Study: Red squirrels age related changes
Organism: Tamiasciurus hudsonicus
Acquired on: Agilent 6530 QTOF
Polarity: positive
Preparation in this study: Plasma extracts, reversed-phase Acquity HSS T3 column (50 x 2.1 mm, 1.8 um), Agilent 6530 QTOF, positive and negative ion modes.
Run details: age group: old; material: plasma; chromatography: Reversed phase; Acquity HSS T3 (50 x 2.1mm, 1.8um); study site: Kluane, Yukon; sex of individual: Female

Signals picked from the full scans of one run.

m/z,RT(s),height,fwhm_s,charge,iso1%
409.258,1083,5.1e3,5,1,32
129.983,1083,2.8e3,149,-,-
140.994,1084,3.1e3,3,-,-
209.154,1085,2.7e3,9,-,-
572.297,1085,2.9e3,5,1,37
294.635,1086,3.0e3,5,-,-
280.189,1086,3.2e3,5,-,-
110.009,1087,4.5e3,748,-,-
143.963,1087,7.7e3,3,-,-
231.136,1088,5.3e3,6,-,-
344.279,1088,2.6e3,5,1,21
566.353,1088,4.9e3,7,1,34
143.994,1088,3.1e3,7,-,-
229.088,1088,2.7e3,5,1,20
261.182,1088,2.6e3,7,1,16
267.160,1089,3.2e3,3,-,-
129.127,1089,2.8e3,5,-,-
552.330,1090,7.8e3,5,1,34
309.204,1091,6.9e3,6,1,21
281.177,1091,2.9e3,11,-,-
274.181,1092,3.5e3,5,-,-
648.150,1093,1.2e4,5,1,43
291.192,1093,3.6e3,6,1,23
158.009,1093,3.2e3,50,-,-
140.993,1093,2.6e3,5,-,-
649.152,1093,5.0e3,5,-,-
126.977,1096,1.0e4,289,-,-
225.147,1096,8.2e3,5,1,12
955.125,1096,2.7e3,11,-,-
954.724,1097,3.1e3,11,-,-
128.988,1097,7.3e3,288,-,-
259.133,1097,5.1e3,5,-,-
357.205,1098,7.1e3,5,1,22
363.103,1098,3.5e3,3,1,31
954.922,1098,3.2e3,11,-,-
341.122,1098,3.0e3,4,-,-
389.269,1099,6.3e3,5,1,28
371.257,1099,5.2e3,5,1,28
289.146,1099,4.4e3,6,-,-
235.136,1099,4.1e3,4,-,-
